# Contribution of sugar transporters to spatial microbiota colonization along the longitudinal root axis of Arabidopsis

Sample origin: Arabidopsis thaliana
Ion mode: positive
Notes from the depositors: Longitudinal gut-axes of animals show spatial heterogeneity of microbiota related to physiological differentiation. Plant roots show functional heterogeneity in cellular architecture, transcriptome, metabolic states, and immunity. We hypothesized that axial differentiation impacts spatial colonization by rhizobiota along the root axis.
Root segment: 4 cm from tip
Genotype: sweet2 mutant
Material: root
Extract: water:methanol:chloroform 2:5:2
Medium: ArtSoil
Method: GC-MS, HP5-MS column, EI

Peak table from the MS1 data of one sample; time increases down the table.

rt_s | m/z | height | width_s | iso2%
1119 | 204.1 | 6.2e3 | 2 | -
1119 | 361.1 | 2.3e3 | 2 | 19
1123 | 129.0 | 4.5e3 | 2 | -
1123 | 201.0 | 2.4e3 | 2 | -
1126 | 430.2 | 5.6e3 | 2 | 24
1126 | 245.0 | 2.3e3 | 2 | -
1127 | 360.1 | 4.2e3 | 1 | -
1127 | 205.1 | 4.1e3 | 2 | -
1127 | 520.3 | 2.9e3 | 2 | 29
1134 | 165.1 | 6.8e3 | 2 | -
1135 | 131.0 | 8.3e3 | 2 | -
1137 | 221.0 | 2.9e3 | 3 | -
1137 | 204.1 | 1.1e4 | 2 | -
1137 | 361.1 | 5.4e3 | 2 | 16
1142 | 130.0 | 3.9e3 | 4 | -
1142 | 115.0 | 2.4e3 | 4 | -
1142 | 273.1 | 1.3e4 | 2 | 11
1142 | 363.2 | 1.1e4 | 2 | 15
1142 | 117.0 | 1.1e4 | 3 | -
1142 | 218.1 | 6.5e3 | 2 | -
1142 | 319.1 | 5.3e3 | 2 | 20
1142 | 231.1 | 4.5e3 | 2 | -
1142 | 157.0 | 3.8e3 | 2 | -
1142 | 245.1 | 3.6e3 | 2 | -
1142 | 189.0 | 3.3e3 | 2 | -
1142 | 143.0 | 3.2e3 | 2 | -
1142 | 219.0 | 3.1e3 | 2 | -
1142 | 183.0 | 3.0e3 | 2 | -
1142 | 155.0 | 3.0e3 | 1 | -
1142 | 257.0 | 3.0e3 | 2 | -
1142 | 229.0 | 2.7e3 | 2 | -
1142 | 247.1 | 2.4e3 | 1 | -
1142 | 232.0 | 2.1e3 | 2 | -
1143 | 383.4 | 6.0e3 | 2 | 10
1143 | 129.0 | 5.5e3 | 3 | -
1144 | 116.1 | 2.7e3 | 2 | -
1146 | 167.0 | 7.1e3 | 2 | -
1146 | 149.0 | 1.8e4 | 3 | -
1146 | 71.1 | 2.5e3 | 2 | -
1146 | 70.0 | 2.4e3 | 2 | -
1146 | 113.0 | 2.2e3 | 1 | -
1146 | 103.0 | 5.1e3 | 3 | -
1146 | 169.0 | 4.6e3 | 2 | -
1146 | 361.2 | 1.3e4 | 2 | 19
1146 | 172.1 | 6.8e3 | 2 | -
1146 | 271.1 | 4.2e3 | 2 | 20
1146 | 243.1 | 3.8e3 | 2 | -
1146 | 200.0 | 2.8e3 | 2 | -
1146 | 84.0 | 2.5e3 | 2 | -
1146 | 289.1 | 2.4e3 | 2 | -
1146 | 331.1 | 2.2e3 | 3 | -
1146 | 100.0 | 2.1e3 | 2 | -
1147 | 319.1 | 2.4e3 | 2 | -
1148 | 191.0 | 1.1e4 | 3 | -
1148 | 206.0 | 3.7e3 | 2 | -
1148 | 463.0 | 2.4e3 | 2 | 16
1148 | 327.0 | 1.7e4 | 2 | 23
1148 | 325.0 | 1.3e4 | 2 | -
1148 | 265.0 | 1.2e4 | 2 | -
1148 | 205.1 | 1.1e4 | 2 | -
1148 | 279.0 | 9.3e3 | 2 | -
1148 | 399.0 | 8.9e3 | 2 | -
1148 | 339.0 | 8.0e3 | 2 | -
1148 | 131.0 | 7.7e3 | 2 | -
1148 | 145.1 | 7.0e3 | 2 | -
1148 | 417.0 | 6.9e3 | 2 | 13
1148 | 489.1 | 6.6e3 | 1 | -
1148 | 461.0 | 6.4e3 | 2 | -
1148 | 459.0 | 5.1e3 | 2 | -
1148 | 193.0 | 4.2e3 | 2 | -
1148 | 400.0 | 4.0e3 | 1 | -
1148 | 384.9 | 3.8e3 | 1 | -
1148 | 413.0 | 3.8e3 | 2 | -
1148 | 340.0 | 3.4e3 | 2 | -
1148 | 219.0 | 3.2e3 | 3 | -
1148 | 192.0 | 2.8e3 | 3 | -
1148 | 353.0 | 2.6e3 | 2 | -
1148 | 87.0 | 2.6e3 | 2 | -
1148 | 323.0 | 2.3e3 | 2 | -
1148 | 401.0 | 1.9e4 | 2 | 26
1148 | 133.0 | 8.3e3 | 3 | -
1148 | 577.2 | 7.0e3 | 2 | -
1148 | 475.0 | 6.4e3 | 2 | -
1148 | 535.0 | 4.2e3 | 2 | -
1148 | 248.9 | 3.9e3 | 2 | -
1148 | 280.1 | 3.8e3 | 2 | -
1148 | 579.2 | 3.3e3 | 1 | 18
1148 | 250.9 | 3.1e3 | 2 | -
1148 | 473.0 | 2.7e3 | 1 | -
1148 | 533.0 | 2.6e3 | 1 | -
1148 | 487.1 | 2.5e3 | 2 | -
1148 | 163.0 | 2.2e3 | 2 | -
1148 | 477.0 | 2.2e3 | 2 | 16
1148 | 235.1 | 2.0e3 | 2 | -
1148 | 491.0 | 2.0e3 | 2 | 21
1155 | 217.1 | 9.8e3 | 3 | -
1155 | 204.1 | 7.9e3 | 3 | -
1155 | 205.0 | 2.8e3 | 4 | -
1156 | 361.1 | 2.2e3 | 3 | -
1160 | 371.3 | 4.1e3 | 2 | 10
